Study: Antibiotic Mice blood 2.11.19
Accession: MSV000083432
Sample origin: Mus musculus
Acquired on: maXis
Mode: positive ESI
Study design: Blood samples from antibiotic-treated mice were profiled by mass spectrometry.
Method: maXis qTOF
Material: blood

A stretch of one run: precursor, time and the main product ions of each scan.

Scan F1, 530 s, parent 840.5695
184.073 <100>
185.076 <6>
657.511 <11>
658.502 <3>
779.483 <3>
781.498 <12>
782.499 <8>
840.577 <10>

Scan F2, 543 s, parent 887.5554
184.074 <100>
185.077 <7>
267.992 <8>
283.017 <8>
284.004 <20>
306.986 <11>
341.297 <11>
627.529 <13>
628.541 <10>
884.488 <5>

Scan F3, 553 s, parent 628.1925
223.065 <63>
224.061 <19>
225.042 <26>
285.013 <56>
299.061 <66>
355.068 <100>
356.065 <31>
357.066 <20>
359.030 <26>
371.102 <31>

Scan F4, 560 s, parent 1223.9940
423.322 <100>
424.327 <32>
425.325 <5>
441.332 <20>
442.338 <5>
823.661 <16>
824.661 <8>
825.653 <4>

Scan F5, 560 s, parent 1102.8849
204.094 <6>
312.228 <5>
369.349 <6>
370.354 <7>
371.356 <4>
556.529 <5>
701.448 <4>
701.548 <100>
702.550 <55>
703.545 <16>

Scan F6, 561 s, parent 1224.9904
423.321 <100>
424.325 <34>
425.327 <4>
441.333 <19>
442.335 <6>
823.657 <15>
824.654 <8>
825.658 <3>

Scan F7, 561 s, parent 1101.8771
333.196 <4>
334.210 <3>
369.351 <28>
370.350 <17>
371.359 <7>
496.349 <5>
701.545 <100>
702.542 <66>
703.568 <15>
704.558 <7>

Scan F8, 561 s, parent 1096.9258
293.210 <18>
294.214 <7>
311.221 <11>
369.352 <100>
370.355 <34>
371.359 <5>
401.329 <4>
496.365 <5>
556.524 <6>
701.550 <29>

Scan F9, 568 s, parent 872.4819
86.087 <7>
125.008 <7>
184.040 <10>
184.072 <100>
185.052 <6>
185.074 <8>
268.002 <15>
283.997 <17>
462.231 <6>
777.309 <6>

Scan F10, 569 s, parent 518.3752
249.073 <12>
251.071 <5>
305.129 <31>
306.134 <5>
361.193 <100>
362.195 <23>
417.256 <32>
418.245 <10>
473.319 <9>
474.318 <5>

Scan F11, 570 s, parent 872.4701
184.073 <100>
204.996 <8>
268.001 <15>
283.998 <20>
308.999 <7>
427.259 <9>
507.122 <7>
562.256 <7>
836.560 <7>
854.458 <7>

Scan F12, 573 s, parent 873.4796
86.061 <6>
184.044 <10>
184.073 <100>
221.065 <8>
268.002 <10>
269.006 <6>
283.995 <15>
562.259 <12>
599.504 <7>
686.443 <7>

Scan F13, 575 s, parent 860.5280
85.101 <7>
123.115 <8>
125.000 <11>
175.152 <6>
184.072 <100>
185.078 <13>
268.002 <8>
283.999 <13>
369.369 <5>
603.529 <6>

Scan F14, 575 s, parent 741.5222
136.122 <9>
184.072 <100>
185.071 <9>
247.250 <7>
313.273 <13>
369.351 <12>
370.341 <9>
599.495 <21>
600.515 <9>
601.513 <9>

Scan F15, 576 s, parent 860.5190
104.105 <9>
184.075 <100>
185.072 <11>
267.000 <5>
268.001 <13>
284.002 <32>
313.278 <7>
322.015 <6>
857.600 <6>
858.586 <8>

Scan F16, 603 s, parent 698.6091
161.129 <7>
184.072 <57>
201.155 <10>
203.179 <13>
215.173 <8>
259.245 <9>
263.233 <10>
333.200 <8>
369.347 <100>
370.348 <21>

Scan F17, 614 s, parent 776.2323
184.072 <85>
223.062 <35>
297.080 <22>
299.060 <50>
355.069 <100>
356.068 <29>
357.066 <23>
359.027 <28>
371.101 <59>
429.091 <22>

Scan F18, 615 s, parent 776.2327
184.073 <100>
223.063 <26>
285.011 <16>
299.061 <44>
355.069 <94>
356.070 <27>
357.065 <20>
359.028 <33>
371.100 <23>
429.089 <21>

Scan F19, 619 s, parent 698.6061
135.117 <38>
147.115 <18>
161.134 <15>
184.072 <51>
189.165 <17>
215.178 <19>
243.162 <12>
337.270 <13>
369.348 <100>
370.351 <32>

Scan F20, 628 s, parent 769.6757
124.996 <6>
146.983 <8>
184.071 <100>
185.076 <6>
213.008 <14>
231.019 <6>
267.088 <8>
369.357 <6>
493.369 <8>
494.391 <6>

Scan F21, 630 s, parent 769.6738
121.104 <6>
155.106 <6>
184.072 <100>
195.091 <6>
247.008 <12>
369.351 <7>
467.375 <6>
493.381 <6>
627.526 <7>
769.666 <10>

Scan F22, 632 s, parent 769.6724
109.102 <10>
123.121 <7>
164.009 <9>
184.072 <100>
197.009 <15>
213.004 <14>
232.993 <7>
247.007 <7>
250.241 <8>
628.524 <8>

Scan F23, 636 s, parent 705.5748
184.073 <100>
185.075 <6>
264.265 <7>
265.275 <4>
266.271 <3>
335.220 <29>
336.223 <9>
703.559 <20>

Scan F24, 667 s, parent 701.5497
86.092 <4>
175.153 <4>
184.073 <100>
185.076 <4>
227.045 <5>
304.024 <4>
333.201 <42>
334.207 <6>
369.356 <14>
701.544 <23>

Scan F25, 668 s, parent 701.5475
104.107 <13>
149.140 <5>
184.074 <100>
185.072 <6>
228.992 <6>
333.207 <53>
334.210 <14>
370.361 <7>
643.540 <5>
701.555 <34>

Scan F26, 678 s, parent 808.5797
86.074 <3>
146.984 <15>
184.073 <100>
185.077 <10>
625.525 <3>
749.506 <4>

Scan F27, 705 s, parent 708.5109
439.200 <11>
495.265 <100>
496.268 <24>
551.327 <86>
552.328 <44>
553.335 <10>
607.388 <88>
608.396 <38>
663.450 <54>
664.453 <22>

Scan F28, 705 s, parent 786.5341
123.093 <5>
124.087 <100>
125.088 <8>
184.073 <83>
551.328 <20>
552.328 <6>
607.390 <17>
608.385 <9>
663.450 <17>
664.461 <5>

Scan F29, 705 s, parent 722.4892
495.263 <76>
496.274 <23>
551.328 <97>
552.327 <39>
607.390 <100>
608.389 <40>
609.390 <12>
663.450 <84>
664.458 <26>
685.433 <42>

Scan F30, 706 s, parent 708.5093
439.201 <7>
495.264 <69>
496.265 <25>
551.328 <93>
552.332 <32>
607.390 <100>
608.393 <37>
663.453 <67>
664.455 <31>
665.452 <8>

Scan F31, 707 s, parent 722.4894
439.201 <10>
495.264 <62>
496.266 <19>
551.328 <100>
552.330 <34>
607.388 <95>
608.393 <35>
663.450 <54>
664.454 <28>
685.434 <33>

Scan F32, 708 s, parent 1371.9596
663.453 <17>
664.463 <8>
665.444 <4>
708.509 <100>
709.440 <5>
709.515 <42>
710.522 <9>

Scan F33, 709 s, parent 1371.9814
359.008 <6>
663.452 <31>
664.452 <8>
664.489 <7>
665.479 <4>
706.422 <4>
708.510 <100>
709.518 <32>
710.495 <5>
710.532 <6>

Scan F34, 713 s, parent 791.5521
119.084 <4>
124.086 <16>
130.159 <13>
131.162 <4>
184.073 <100>
185.076 <9>
187.073 <4>
195.058 <4>
222.867 <4>
496.262 <3>

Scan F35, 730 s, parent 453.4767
158.195 <6>
186.222 <45>
187.220 <8>
214.249 <20>
215.256 <8>
221.224 <5>
242.285 <37>
243.288 <9>
453.477 <100>

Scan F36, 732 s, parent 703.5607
184.071 <43>
315.191 <50>
316.192 <9>
317.204 <17>
333.203 <79>
334.207 <22>
335.220 <100>
336.222 <34>
701.547 <80>
703.562 <75>

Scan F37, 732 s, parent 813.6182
146.980 <12>
184.072 <100>
185.074 <6>
264.268 <10>
751.457 <7>
755.455 <5>
756.553 <5>
813.626 <7>

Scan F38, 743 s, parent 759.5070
140.037 <5>
184.071 <100>
230.122 <5>
315.197 <7>
393.225 <7>
615.489 <6>
641.519 <15>
701.549 <19>
702.546 <11>
703.566 <6>

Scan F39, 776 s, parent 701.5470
184.074 <46>
319.223 <9>
331.191 <11>
333.204 <100>
334.200 <15>
335.179 <14>
335.219 <32>
369.356 <18>
370.362 <8>
701.548 <41>

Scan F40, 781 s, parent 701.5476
184.073 <15>
219.217 <4>
333.203 <100>
334.208 <25>
335.173 <3>
335.217 <20>
336.225 <6>
701.546 <36>

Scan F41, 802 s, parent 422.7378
86.097 <25>
163.014 <26>
181.029 <15>
184.074 <100>
187.004 <17>
189.009 <25>
335.161 <31>
336.161 <15>
365.141 <21>
419.254 <13>

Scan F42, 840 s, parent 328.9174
170.870 <17>
172.862 <30>
180.885 <13>
190.875 <14>
197.892 <21>
201.863 <27>
208.882 <23>
215.900 <35>
224.894 <15>
226.892 <100>
